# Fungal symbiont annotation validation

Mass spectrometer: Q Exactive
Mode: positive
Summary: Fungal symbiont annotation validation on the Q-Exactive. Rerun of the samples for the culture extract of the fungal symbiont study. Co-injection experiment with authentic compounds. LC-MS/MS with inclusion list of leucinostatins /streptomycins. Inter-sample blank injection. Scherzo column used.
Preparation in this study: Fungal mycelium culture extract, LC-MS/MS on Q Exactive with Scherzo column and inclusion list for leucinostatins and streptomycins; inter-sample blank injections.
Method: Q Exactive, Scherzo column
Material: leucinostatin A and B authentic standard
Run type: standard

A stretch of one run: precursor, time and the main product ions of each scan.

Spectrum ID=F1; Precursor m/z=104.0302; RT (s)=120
97.0075 / 100.0
81.0144 / 46.1
90.0197 / 24.4
78.9972 / 19.9
72.0092 / 10.0
99.0032 / 6.7
77.9716 / 5.2
72.0350 / 5.0

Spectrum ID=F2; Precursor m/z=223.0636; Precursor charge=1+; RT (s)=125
176.9801 / 100.0
223.0633 / 89.3
199.9964 / 58.1
209.0123 / 17.0
70.9110 / 12.5
72.0389 / 12.2

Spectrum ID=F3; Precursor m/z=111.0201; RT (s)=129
88.0043 / 100.0
97.0095 / 44.8
87.0041 / 8.1
79.0180 / 5.9
78.9990 / 2.4
106.0148 / 2.0

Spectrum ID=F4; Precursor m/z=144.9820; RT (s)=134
122.0191 / 100.0
121.9661 / 82.8
97.0076 / 12.9
81.0144 / 5.9
103.9554 / 5.0
144.9820 / 4.1
90.0197 / 3.4
78.9973 / 2.6
104.0083 / 2.0

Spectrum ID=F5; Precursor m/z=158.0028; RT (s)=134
125.0024 / 100.0
97.0075 / 59.2
106.9918 / 35.8
102.0913 / 25.9
128.9505 / 12.8
146.9610 / 12.2
78.9972 / 11.1
72.9373 / 6.1
153.9556 / 6.0
135.9453 / 5.5
90.9476 / 4.4
125.9608 / 4.3
117.9591 / 4.1
107.9499 / 3.3
148.0179 / 2.9
88.9683 / 2.7
74.9376 / 2.3
130.0080 / 2.2

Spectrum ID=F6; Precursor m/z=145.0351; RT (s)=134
122.0191 / 100.0
121.9661 / 77.4
97.0075 / 12.5
81.0144 / 6.4
103.9555 / 6.0
78.9971 / 3.2
84.9598 / 2.8
145.0351 / 2.5
90.0196 / 2.2
104.0085 / 2.0

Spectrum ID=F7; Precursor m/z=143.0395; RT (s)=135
79.0180 / 100.0
88.0231 / 40.2
70.0128 / 20.8
120.0235 / 15.1
97.0076 / 5.3
84.9597 / 2.9

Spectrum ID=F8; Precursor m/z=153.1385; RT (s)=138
153.1385 / 100.0
89.0019 / 18.0
98.0071 / 9.0
88.0042 / 3.5
111.9684 / 3.1
101.0110 / 2.8
117.9597 / 2.7
100.0141 / 2.6
148.9769 / 2.5
112.0179 / 2.1
70.9420 / 2.0
71.9404 / 1.9
129.9785 / 1.8
135.9696 / 1.8
71.9295 / 1.8
115.9640 / 1.8
72.9373 / 1.7
97.0093 / 1.2

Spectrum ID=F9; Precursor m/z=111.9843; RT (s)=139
89.0019 / 100.0
98.0072 / 50.0
88.0043 / 8.6
97.0093 / 6.3
77.0129 / 6.1
107.0125 / 5.1
70.9421 / 4.6
100.0111 / 3.6
70.0403 / 2.5
77.0170 / 2.3

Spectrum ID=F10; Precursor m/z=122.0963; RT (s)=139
79.0180 / 100.0
88.0232 / 31.1
70.0128 / 28.3
122.0963 / 6.6

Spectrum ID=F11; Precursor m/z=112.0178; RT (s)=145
89.0019 / 100.0
98.0072 / 39.8
88.0042 / 13.5
71.9294 / 8.5
97.0095 / 5.1
70.9421 / 4.5
77.0129 / 4.0
88.9524 / 3.9
79.9967 / 3.2
100.0111 / 2.3

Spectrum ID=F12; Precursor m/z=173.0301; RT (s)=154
150.0141 / 100.0
122.0192 / 84.8
132.0034 / 21.8
99.0032 / 21.2
149.9785 / 12.8
128.9506 / 8.1
148.9769 / 7.5
97.0075 / 7.2
125.9608 / 6.5
146.9612 / 6.0
173.0302 / 4.6
107.9505 / 4.6
128.1434 / 3.8
104.0085 / 3.6
123.9450 / 3.2
131.9684 / 3.2
130.9663 / 2.9
105.9347 / 2.9

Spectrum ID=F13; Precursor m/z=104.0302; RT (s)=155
97.0076 / 100.0
81.0144 / 36.7
90.0196 / 18.5
78.9971 / 12.3

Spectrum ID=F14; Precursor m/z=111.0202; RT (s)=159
88.0042 / 100.0
97.0095 / 49.9
87.0041 / 7.9
79.0183 / 5.7
106.0147 / 2.9

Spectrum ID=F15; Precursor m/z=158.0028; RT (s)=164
125.0024 / 100.0
97.0076 / 56.6
106.9918 / 35.4
102.0913 / 31.6
78.9971 / 11.3
146.9609 / 10.7
128.9506 / 10.3
153.9558 / 6.6
135.9453 / 5.1
72.9373 / 4.2
125.9610 / 3.9
148.0183 / 3.6
117.9595 / 3.5
90.9477 / 3.2
134.9721 / 2.9
115.9637 / 2.2
74.9379 / 2.2
107.9504 / 2.0

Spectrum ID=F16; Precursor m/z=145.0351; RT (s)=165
122.0191 / 100.0
121.9661 / 83.3
97.0076 / 12.3
103.9555 / 6.0
81.0144 / 4.2
90.0196 / 3.1
78.9972 / 2.9
145.0350 / 2.4

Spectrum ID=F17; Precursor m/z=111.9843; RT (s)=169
89.0019 / 100.0
98.0072 / 59.8
88.0043 / 8.7
97.0098 / 5.3
70.9422 / 4.0
79.9967 / 3.4
107.0121 / 3.1
71.9296 / 3.0
88.9522 / 3.0

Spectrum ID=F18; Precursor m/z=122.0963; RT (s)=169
79.0180 / 100.0
88.0231 / 30.2
70.0128 / 27.2
122.0963 / 7.8

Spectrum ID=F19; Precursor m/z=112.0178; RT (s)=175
89.0019 / 100.0
98.0072 / 59.1
88.0042 / 9.8
97.0095 / 6.9
71.9296 / 5.3
70.9420 / 5.1
100.0111 / 4.9
79.9964 / 4.0
88.9524 / 3.4
107.0010 / 3.3
77.0129 / 3.0
95.0025 / 2.3
70.0401 / 2.3
94.9294 / 2.1

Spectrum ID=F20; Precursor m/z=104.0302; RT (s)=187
97.0076 / 100.0
81.0145 / 46.5
90.0197 / 23.8
78.9972 / 20.2
72.0093 / 7.6
99.0031 / 6.7

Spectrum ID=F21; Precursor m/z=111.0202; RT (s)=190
88.0043 / 100.0
97.0096 / 57.7
79.0180 / 4.0
87.0042 / 3.6
78.9992 / 3.4
77.0131 / 2.2

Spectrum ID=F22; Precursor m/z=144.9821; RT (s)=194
122.0192 / 100.0
121.9662 / 91.9
97.0076 / 13.7
81.0145 / 6.0
103.9556 / 5.9
144.9823 / 3.7
78.9972 / 3.0
90.0197 / 2.3

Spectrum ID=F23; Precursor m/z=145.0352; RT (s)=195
121.9662 / 100.0
122.0192 / 99.1
97.0077 / 13.3
81.0145 / 6.9
103.9556 / 6.5
90.0196 / 3.8
145.0349 / 2.9
78.9973 / 2.7

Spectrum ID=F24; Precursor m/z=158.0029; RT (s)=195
125.0025 / 100.0
97.0077 / 55.2
102.0914 / 36.2
106.9918 / 30.1
128.9507 / 13.8
78.9972 / 13.7
146.9612 / 11.5
135.9454 / 6.0
125.9613 / 5.1
117.9596 / 5.1
90.9478 / 5.1
153.9558 / 4.9
72.9373 / 4.2
135.9699 / 3.6
74.9379 / 3.3
115.9637 / 3.1
75.9355 / 3.0
133.9748 / 3.0

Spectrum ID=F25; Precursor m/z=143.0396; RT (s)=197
79.0181 / 100.0
88.0232 / 40.5
70.0129 / 19.0
120.0236 / 11.1
97.0076 / 3.6

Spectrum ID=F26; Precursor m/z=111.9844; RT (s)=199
89.0019 / 100.0
98.0072 / 48.5
88.0046 / 10.4
97.0096 / 4.4
107.0006 / 2.7
107.0129 / 2.6
88.9523 / 2.6
100.0110 / 2.4
77.0131 / 2.4
70.9420 / 2.3

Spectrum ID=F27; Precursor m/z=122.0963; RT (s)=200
79.0180 / 100.0
88.0232 / 32.7
70.0129 / 27.6
122.0964 / 9.4

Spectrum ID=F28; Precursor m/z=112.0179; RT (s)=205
89.0019 / 100.0
98.0073 / 48.6
88.0043 / 11.2
71.9295 / 4.5
97.0097 / 3.9
70.0403 / 3.6
77.0128 / 3.5
100.0122 / 2.7
107.0126 / 2.6
74.0262 / 2.0

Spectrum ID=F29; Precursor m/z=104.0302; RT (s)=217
97.0078 / 100.0
81.0145 / 64.5
90.0197 / 39.5
78.9972 / 21.3
72.0093 / 16.2

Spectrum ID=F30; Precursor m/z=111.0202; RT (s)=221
88.0043 / 100.0
97.0096 / 50.3
87.0042 / 3.4
79.0180 / 3.0
78.9991 / 2.5
106.0148 / 2.5

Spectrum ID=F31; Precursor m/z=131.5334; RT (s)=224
88.0043 / 100.0
97.0095 / 52.8
115.9640 / 26.2
125.9610 / 8.0
73.0287 / 7.7
122.0191 / 6.4
71.9296 / 5.9
89.0020 / 5.7
116.9721 / 5.7
107.9504 / 5.1
99.0031 / 4.6
98.0070 / 3.5
89.9400 / 3.4
106.0147 / 3.1
78.9989 / 2.9
79.0180 / 2.8
100.0143 / 2.5
72.9373 / 2.4

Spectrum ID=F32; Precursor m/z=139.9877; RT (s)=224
74.0967 / 100.0
116.9720 / 87.7
114.0890 / 10.2
98.9841 / 5.5
98.9612 / 5.4
139.9880 / 3.3

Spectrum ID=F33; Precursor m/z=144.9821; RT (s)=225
121.9661 / 100.0
122.0192 / 95.8
97.0076 / 11.6
103.9555 / 6.8
81.0144 / 5.8
144.9823 / 4.2
78.9972 / 3.1
84.9597 / 2.1
90.0199 / 2.0

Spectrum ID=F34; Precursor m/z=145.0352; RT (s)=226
121.9662 / 100.0
122.0192 / 95.2
97.0076 / 13.8
103.9556 / 7.3
81.0145 / 5.8
78.9973 / 3.1
145.0346 / 2.8
90.0197 / 2.7

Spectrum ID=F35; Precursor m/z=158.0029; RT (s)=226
125.0025 / 100.0
97.0077 / 57.2
102.0914 / 45.8
106.9919 / 32.0
128.9506 / 16.6
146.9615 / 15.3
78.9973 / 10.7
117.9595 / 10.2
153.9560 / 7.9
135.9453 / 5.8
125.9609 / 5.7
90.9477 / 5.6
115.9642 / 5.1
72.9375 / 4.7
76.9331 / 4.6
88.9684 / 4.2
116.9612 / 4.0
135.9704 / 4.0

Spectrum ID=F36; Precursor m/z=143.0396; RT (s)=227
79.0181 / 100.0
88.0232 / 41.9
70.0129 / 17.9
120.0236 / 10.4
97.0077 / 3.9

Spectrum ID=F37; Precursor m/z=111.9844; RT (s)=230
89.0019 / 100.0
98.0072 / 51.4
88.0043 / 7.8
70.9420 / 4.7
97.0095 / 3.6
79.9966 / 3.5
107.0126 / 3.1
70.0401 / 2.4
103.9238 / 2.1

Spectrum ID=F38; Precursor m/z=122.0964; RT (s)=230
79.0180 / 100.0
88.0232 / 31.1
70.0129 / 27.4
122.0964 / 9.2

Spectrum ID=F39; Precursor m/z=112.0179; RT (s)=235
89.0019 / 100.0
98.0073 / 53.7
88.0045 / 10.8
71.9296 / 6.3
97.0097 / 6.2
77.0130 / 5.2
70.9421 / 4.4
79.9968 / 3.4
100.0111 / 2.5

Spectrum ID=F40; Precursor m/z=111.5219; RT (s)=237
88.0043 / 100.0
89.0019 / 48.8
97.0095 / 47.8
98.0072 / 23.6
79.0180 / 5.2
106.0148 / 2.6
77.0129 / 2.3

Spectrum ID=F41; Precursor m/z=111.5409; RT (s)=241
88.0043 / 100.0
89.0019 / 50.5
97.0095 / 44.2
98.0072 / 24.6
79.0181 / 3.7
106.0146 / 2.3

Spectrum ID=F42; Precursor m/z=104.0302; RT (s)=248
97.0077 / 100.0
81.0146 / 51.6
90.0198 / 17.3
72.0092 / 13.8
78.9971 / 8.8

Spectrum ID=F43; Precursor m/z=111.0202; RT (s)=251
88.0043 / 100.0
97.0095 / 47.3
79.0179 / 4.6
106.0147 / 3.5
87.0041 / 2.5
89.0020 / 2.3
100.0110 / 2.0

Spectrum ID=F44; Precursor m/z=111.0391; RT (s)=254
88.0043 / 100.0
97.0095 / 49.1
89.0018 / 5.7
79.0179 / 3.7
98.0073 / 3.3
87.0041 / 3.2

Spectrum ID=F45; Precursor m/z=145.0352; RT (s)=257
121.9661 / 100.0
122.0192 / 84.5
97.0076 / 12.0
103.9555 / 6.6
81.0144 / 4.8
90.0197 / 2.9
145.0352 / 2.2
78.9972 / 2.1

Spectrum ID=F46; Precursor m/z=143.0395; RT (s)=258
79.0180 / 100.0
88.0232 / 38.5
70.0129 / 19.5
120.0235 / 8.6
97.0076 / 3.2

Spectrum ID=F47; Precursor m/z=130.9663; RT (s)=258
88.0043 / 100.0
97.0095 / 45.6
115.9641 / 23.5
87.0041 / 15.5
125.9609 / 9.2
107.9504 / 7.6
71.9296 / 6.3
116.9719 / 5.7
113.9636 / 5.7
130.9666 / 3.5
89.9399 / 3.1
78.9991 / 2.8
106.0148 / 2.2

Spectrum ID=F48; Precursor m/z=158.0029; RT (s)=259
125.0025 / 100.0
97.0076 / 60.6
102.0913 / 44.7
106.9919 / 27.0
146.9613 / 14.0
128.9505 / 12.3
78.9972 / 10.2
135.9455 / 9.0
153.9559 / 7.7
117.9594 / 6.3
72.9373 / 5.9
76.9330 / 5.2
74.9377 / 5.0
125.9609 / 4.8
75.9357 / 4.2
90.9477 / 4.1
135.9700 / 4.0
134.9727 / 3.4

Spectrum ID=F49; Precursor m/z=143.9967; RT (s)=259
84.9598 / 100.0
79.0180 / 64.6
121.9660 / 35.6
88.0232 / 31.7
102.9703 / 25.3
116.9719 / 16.1
120.9804 / 11.4
70.0128 / 8.3
120.9653 / 7.7
122.0190 / 6.5
80.0161 / 5.8
117.9796 / 4.7
134.0126 / 4.4
89.0214 / 3.6
91.0279 / 3.6
138.9912 / 3.3
75.9456 / 3.1
103.9559 / 2.2

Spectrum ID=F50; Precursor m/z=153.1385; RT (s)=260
153.1386 / 100.0
89.0020 / 17.7
98.0072 / 8.8
88.0044 / 4.4
148.9772 / 3.0
100.0138 / 2.8
135.9701 / 2.4
71.9296 / 2.4
117.9593 / 2.2
101.0106 / 2.2
97.0097 / 2.0
111.9682 / 1.9
112.0180 / 1.8
140.9755 / 1.8
70.9421 / 1.8
71.9405 / 1.6
72.9374 / 1.3
112.9664 / 1.2

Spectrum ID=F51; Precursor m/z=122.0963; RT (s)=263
79.0180 / 100.0
88.0232 / 31.0
70.0129 / 25.7
122.0964 / 10.5

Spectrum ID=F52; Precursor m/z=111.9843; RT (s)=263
89.0020 / 100.0
98.0072 / 61.6
88.0045 / 10.4
77.0130 / 4.5
97.0098 / 3.6
88.9523 / 2.3
70.9421 / 2.0

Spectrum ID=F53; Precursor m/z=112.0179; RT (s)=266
89.0019 / 100.0
98.0072 / 57.8
88.0045 / 7.5
71.9296 / 6.7
77.0132 / 4.4
97.0098 / 4.2
100.0114 / 3.5
107.0123 / 3.5
94.9328 / 2.4
95.0237 / 2.4
88.9520 / 2.2

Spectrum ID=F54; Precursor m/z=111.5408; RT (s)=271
88.0043 / 100.0
89.0020 / 56.3
97.0096 / 51.4
98.0072 / 31.4
79.0181 / 3.6
106.0147 / 2.8
78.9993 / 2.7
79.9967 / 2.2

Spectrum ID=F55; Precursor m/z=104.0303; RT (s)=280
97.0077 / 100.0
81.0145 / 43.7
90.0197 / 21.6
78.9971 / 13.6
99.0030 / 6.6
73.8952 / 5.3

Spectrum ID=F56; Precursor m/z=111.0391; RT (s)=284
88.0043 / 100.0
97.0095 / 54.1
89.0019 / 5.2
98.0072 / 3.1
106.0148 / 3.0
79.0179 / 2.8
87.0040 / 2.4

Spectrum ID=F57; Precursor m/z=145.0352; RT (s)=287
121.9661 / 100.0
122.0192 / 74.7
97.0076 / 11.1
103.9555 / 6.8
81.0144 / 4.5
78.9972 / 2.2

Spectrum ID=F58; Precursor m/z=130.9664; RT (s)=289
88.0043 / 100.0
97.0095 / 48.6
115.9641 / 24.9
87.0041 / 13.3
125.9609 / 8.2
71.9296 / 6.9
107.9504 / 6.6
113.9635 / 5.8
116.9718 / 5.6
106.0148 / 3.4
89.9398 / 3.1
78.9989 / 2.9
72.9374 / 2.8
79.0181 / 2.4
130.9667 / 2.2
111.0201 / 2.1

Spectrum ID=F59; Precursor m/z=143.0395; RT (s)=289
79.0180 / 100.0
88.0232 / 40.2
70.0129 / 20.8
120.0235 / 7.7
97.0076 / 3.0

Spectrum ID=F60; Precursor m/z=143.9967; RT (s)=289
84.9598 / 100.0
79.0180 / 74.5
121.9660 / 54.5
88.0232 / 41.6
102.9702 / 25.7
116.9719 / 20.4
70.0129 / 14.3
120.9809 / 13.2
120.9648 / 12.4
80.0159 / 6.6
91.0275 / 6.0
122.0191 / 5.5
117.9798 / 5.3
134.0124 / 4.6
89.0212 / 4.2
120.0237 / 3.5
97.0074 / 2.6
103.9549 / 2.4

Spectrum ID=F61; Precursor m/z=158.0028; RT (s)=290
125.0025 / 100.0
97.0076 / 60.7
102.0914 / 54.5
106.9920 / 35.8
146.9614 / 22.1
128.9506 / 18.6
117.9597 / 12.1
135.9452 / 10.4
153.9558 / 9.0
78.9971 / 8.4
76.9332 / 8.1
90.9476 / 8.0
74.9378 / 6.9
72.9373 / 6.9
125.9610 / 6.2
135.9700 / 6.2
115.9643 / 5.3
107.9504 / 5.1

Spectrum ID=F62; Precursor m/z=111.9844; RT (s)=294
89.0019 / 100.0
98.0073 / 47.5
88.0042 / 11.5
97.0095 / 5.7
100.0108 / 2.7
107.0123 / 2.3

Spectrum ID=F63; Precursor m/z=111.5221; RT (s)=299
88.0043 / 100.0
97.0096 / 50.8
89.0020 / 46.6
98.0072 / 27.3
79.0182 / 4.9
106.0149 / 3.2
107.0124 / 3.1
77.0132 / 2.1

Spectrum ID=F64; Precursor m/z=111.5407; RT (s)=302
88.0043 / 100.0
89.0019 / 49.6
97.0095 / 42.2
98.0073 / 23.6
77.0130 / 3.1
79.0181 / 2.7

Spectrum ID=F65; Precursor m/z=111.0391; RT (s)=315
88.0043 / 100.0
97.0096 / 50.0
89.0020 / 5.5
78.9991 / 3.4
106.0148 / 3.0
98.0068 / 2.7
79.0180 / 2.2

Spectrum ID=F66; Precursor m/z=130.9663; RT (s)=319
88.0043 / 100.0
97.0095 / 49.5
115.9640 / 23.8
87.0041 / 8.9
125.9609 / 6.7
116.9719 / 6.2
107.9504 / 5.3
71.9296 / 4.9
113.9636 / 3.9
78.9989 / 3.8
89.9398 / 3.2
130.9662 / 2.3
106.0148 / 2.2

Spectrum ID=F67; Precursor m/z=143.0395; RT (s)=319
79.0181 / 100.0
88.0232 / 37.1
70.0129 / 19.3
120.0236 / 6.0

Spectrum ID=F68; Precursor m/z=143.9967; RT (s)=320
84.9598 / 100.0
79.0180 / 80.8
121.9661 / 60.3
88.0232 / 39.5
102.9703 / 23.5
116.9718 / 21.4
120.9807 / 13.0
120.9653 / 12.5
70.0128 / 11.9
122.0192 / 8.8
91.0275 / 7.4
134.0126 / 6.5
80.0160 / 6.3
117.9798 / 5.6
103.9552 / 4.4
100.0329 / 3.8
132.9671 / 2.9
97.9917 / 2.3

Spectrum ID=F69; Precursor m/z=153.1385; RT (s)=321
153.1386 / 100.0
89.0020 / 22.5
98.0073 / 12.2
100.0142 / 6.9
101.0114 / 4.3
117.9595 / 4.3
88.0042 / 3.8
135.9699 / 3.6
148.9769 / 2.9
71.9295 / 2.8
112.0177 / 2.3
111.9685 / 2.3
140.9755 / 1.9
97.0094 / 1.8
71.9404 / 1.8
70.9421 / 1.7
112.9669 / 1.6
79.9969 / 1.6

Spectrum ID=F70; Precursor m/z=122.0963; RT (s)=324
79.0180 / 100.0
88.0232 / 33.3
70.0129 / 28.9
122.0964 / 11.9

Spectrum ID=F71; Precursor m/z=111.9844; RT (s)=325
89.0020 / 100.0
98.0072 / 46.3
88.0042 / 11.3
97.0095 / 5.5
79.9968 / 3.5
70.9423 / 3.3
100.0112 / 3.1
77.0131 / 2.4

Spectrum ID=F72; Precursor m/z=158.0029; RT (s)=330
125.0025 / 100.0
97.0076 / 67.5
102.0914 / 57.6
106.9919 / 33.7
128.9507 / 24.9
146.9612 / 17.8
117.9593 / 15.1
135.9455 / 11.1
153.9559 / 10.6
90.9476 / 10.4
72.9374 / 10.2
78.9973 / 9.7
76.9333 / 9.3
74.9376 / 8.2
135.9701 / 7.1
106.9854 / 5.5
91.8695 / 5.3
134.9722 / 5.2

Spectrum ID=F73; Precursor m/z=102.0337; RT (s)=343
79.0180 / 100.0
88.0232 / 40.9
70.0128 / 27.2
74.9755 / 2.8
97.0075 / 2.2

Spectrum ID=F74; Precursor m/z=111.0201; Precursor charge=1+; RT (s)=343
88.0043 / 100.0
97.0095 / 48.9
79.0181 / 3.6
87.0041 / 2.9
106.0147 / 2.8
